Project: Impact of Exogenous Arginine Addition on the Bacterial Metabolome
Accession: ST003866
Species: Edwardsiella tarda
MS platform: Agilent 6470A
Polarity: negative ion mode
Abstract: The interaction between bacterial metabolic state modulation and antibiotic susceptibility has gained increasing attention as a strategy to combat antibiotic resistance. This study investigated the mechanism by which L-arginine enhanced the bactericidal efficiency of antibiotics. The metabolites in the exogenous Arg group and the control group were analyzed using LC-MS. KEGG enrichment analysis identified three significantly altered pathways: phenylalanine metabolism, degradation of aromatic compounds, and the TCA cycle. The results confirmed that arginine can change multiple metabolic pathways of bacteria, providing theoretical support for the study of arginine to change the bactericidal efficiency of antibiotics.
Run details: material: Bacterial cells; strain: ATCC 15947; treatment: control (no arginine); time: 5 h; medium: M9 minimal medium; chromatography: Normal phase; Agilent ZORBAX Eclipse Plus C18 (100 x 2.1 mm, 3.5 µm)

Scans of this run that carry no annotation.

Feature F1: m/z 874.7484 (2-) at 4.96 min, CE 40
strong (>30%): 815.736 816.232 824.241 824.738 865.742 866.247 874.740
medium (5-30%): 221.724 746.207 825.242

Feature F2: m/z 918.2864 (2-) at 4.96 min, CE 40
strong (>30%): 140.011 221.066 383.119 727.223 758.242 808.250 808.750 818.232 868.240 868.742

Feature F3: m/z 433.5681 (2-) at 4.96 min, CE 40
strong (>30%): 78.958 111.019
medium (5-30%): 96.968 110.034 211.000 433.567 562.120
weak (<5%): 190.985 303.455 543.909

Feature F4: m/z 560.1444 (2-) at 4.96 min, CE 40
strong (>30%): 78.958 560.144
medium (5-30%): 96.969 111.018 158.924 303.448 323.031 384.985 402.996 551.149

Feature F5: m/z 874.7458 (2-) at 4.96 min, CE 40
strong (>30%): 218.208 815.732 824.240 824.739 865.737 866.251 874.743
medium (5-30%): 746.207 816.239 825.247

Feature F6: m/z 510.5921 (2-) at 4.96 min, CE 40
strong (>30%): 100.003 217.733
medium (5-30%): 72.008 78.958 96.968 103.323 111.019 118.050 144.029 451.069

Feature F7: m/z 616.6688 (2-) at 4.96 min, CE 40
strong (>30%): 99.007 101.023 113.023 158.924 218.653 221.066 383.119 484.140 545.175 616.669

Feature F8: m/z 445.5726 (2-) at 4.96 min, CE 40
strong (>30%): 78.958 111.019 134.046
medium (5-30%): 96.968 162.040 211.001 218.618 224.864 294.084 445.575

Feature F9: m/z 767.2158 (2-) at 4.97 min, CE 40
strong (>30%): 626.164 626.674 657.186 657.689 707.194 707.701
medium (5-30%): 139.000 181.011 243.049 405.102

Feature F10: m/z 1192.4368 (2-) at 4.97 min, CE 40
strong (>30%): 214.071
medium (5-30%): 186.076 198.040 216.051 258.061 300.072 1092.912 1093.413 1183.437 1183.928

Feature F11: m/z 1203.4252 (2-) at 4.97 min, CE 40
strong (>30%): 1203.410
medium (5-30%): 214.071 280.043
weak (<5%): 221.006 646.207 688.218 1109.885 1110.382 1194.424 1194.915

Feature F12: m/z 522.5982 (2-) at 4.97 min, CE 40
strong (>30%): 128.034
medium (5-30%): 102.055 136.039 146.045 239.067 257.077 275.088 505.158
weak (<5%): 247.072 394.124
